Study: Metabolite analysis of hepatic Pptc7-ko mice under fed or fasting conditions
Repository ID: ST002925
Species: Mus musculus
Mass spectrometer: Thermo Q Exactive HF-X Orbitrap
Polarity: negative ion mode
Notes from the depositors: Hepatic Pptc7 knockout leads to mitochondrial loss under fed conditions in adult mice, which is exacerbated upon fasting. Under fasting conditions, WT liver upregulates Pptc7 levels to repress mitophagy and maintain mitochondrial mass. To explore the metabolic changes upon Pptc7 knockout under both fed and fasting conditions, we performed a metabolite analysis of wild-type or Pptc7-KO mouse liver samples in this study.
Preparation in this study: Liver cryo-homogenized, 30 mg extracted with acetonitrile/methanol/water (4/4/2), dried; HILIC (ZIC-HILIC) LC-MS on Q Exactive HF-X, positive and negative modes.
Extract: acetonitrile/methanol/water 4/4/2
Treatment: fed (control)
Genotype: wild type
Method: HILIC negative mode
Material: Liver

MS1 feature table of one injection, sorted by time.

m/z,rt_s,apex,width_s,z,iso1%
99.0077,564,1.1e6,6,-,-
196.0280,564,9.2e5,4,-,-
337.0442,564,6.1e5,5,-,-
152.9950,564,6.1e5,4,-,-
84.9501,564,1.4e6,6,-,-
193.0711,565,1.4e6,4,1,7
166.0173,565,6.8e5,2,-,-
140.9848,565,5.7e5,9,-,-
205.0647,565,5.6e5,3,-,-
103.0390,566,9.3e5,38,-,-
141.1233,567,1.1e6,5,-,-
105.0183,567,5.2e5,17,-,-
262.0134,567,3.2e6,3,2,24
84.9501,567,1.5e6,4,-,-
242.9966,567,6.0e5,5,-,-
114.9352,567,5.4e5,6,-,-
159.0290,568,9.5e5,4,-,-
145.0609,568,5.0e5,6,-,-
99.0077,568,1.2e6,3,-,-
111.0190,568,7.3e5,11,-,-
287.0520,568,5.8e5,3,-,-
141.0463,568,5.5e5,9,-,-
525.0341,568,5.3e5,3,1,23
131.0340,569,1.7e6,12,-,-
128.0707,570,8.2e5,5,-,-
226.0120,570,4.8e5,17,-,-
111.0078,570,9.8e5,28,-,-
84.9501,571,1.3e6,11,-,-
119.9460,571,7.8e5,22,-,-
140.9855,571,6.8e5,9,-,-
114.9352,571,6.7e5,4,-,-
248.9730,572,7.1e5,40,-,-
166.0172,573,8.7e5,3,-,-
79.9563,573,8.2e5,2,-,-
203.0668,573,5.4e5,3,-,-
124.0063,573,5.1e5,2,-,-
190.0714,574,1.0e6,5,-,-
141.1264,574,5.5e5,14,-,-
145.0133,575,1.3e6,20,1,7
230.0163,575,8.5e5,5,-,-
